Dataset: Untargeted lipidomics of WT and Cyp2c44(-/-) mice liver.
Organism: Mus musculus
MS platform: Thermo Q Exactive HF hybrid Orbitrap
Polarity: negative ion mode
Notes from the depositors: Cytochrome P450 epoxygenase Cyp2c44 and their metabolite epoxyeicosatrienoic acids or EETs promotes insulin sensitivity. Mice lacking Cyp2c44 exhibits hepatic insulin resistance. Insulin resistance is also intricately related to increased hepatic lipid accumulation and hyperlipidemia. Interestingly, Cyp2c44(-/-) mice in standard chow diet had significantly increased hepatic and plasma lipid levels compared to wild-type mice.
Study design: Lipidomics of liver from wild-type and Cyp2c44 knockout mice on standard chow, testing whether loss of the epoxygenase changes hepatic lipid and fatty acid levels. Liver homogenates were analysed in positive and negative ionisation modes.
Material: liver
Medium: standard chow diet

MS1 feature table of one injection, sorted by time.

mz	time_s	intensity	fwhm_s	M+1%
603.536	485	1.1e5	7	-
651.483	485	9.3e4	5	-
551.505	486	1.4e6	5	38
1540.040	486	1.3e6	3	93
795.516	486	1.3e6	5	-
797.536	486	8.9e5	6	-
1586.044	486	7.3e5	3	106
605.551	486	6.4e5	14	44
845.517	486	5.6e5	5	-
621.437	486	3.8e5	6	-
693.603	486	2.7e5	25	42
593.516	486	2.5e5	7	39
591.468	486	2.5e5	4	-
727.465	486	2.2e5	5	-
711.477	486	2.0e5	11	-
665.607	486	1.8e5	5	-
647.598	486	1.8e5	11	-
890.555	486	1.8e5	6	79
703.625	486	1.4e5	19	-
705.640	486	1.4e5	7	-
559.472	486	1.1e5	11	-
807.671	486	9.9e4	8	-
761.668	486	9.8e4	12	-
745.673	486	9.5e4	7	-
1595.014	487	7.0e5	6	-
201.626	487	6.3e5	4	-
830.534	487	4.9e5	4	61
855.502	487	4.2e5	4	-
201.632	487	4.1e5	4	-
343.228	487	4.0e5	6	-
1549.012	487	3.7e5	4	-
721.635	487	3.3e5	6	54
808.544	487	3.1e5	8	-
201.876	487	3.0e5	4	-
675.593	487	1.4e5	8	-
871.527	487	1.3e5	9	-
519.478	487	1.2e5	8	-
779.640	487	1.1e5	14	-
681.602	487	1.1e5	12	-
650.580	487	1.1e5	14	-
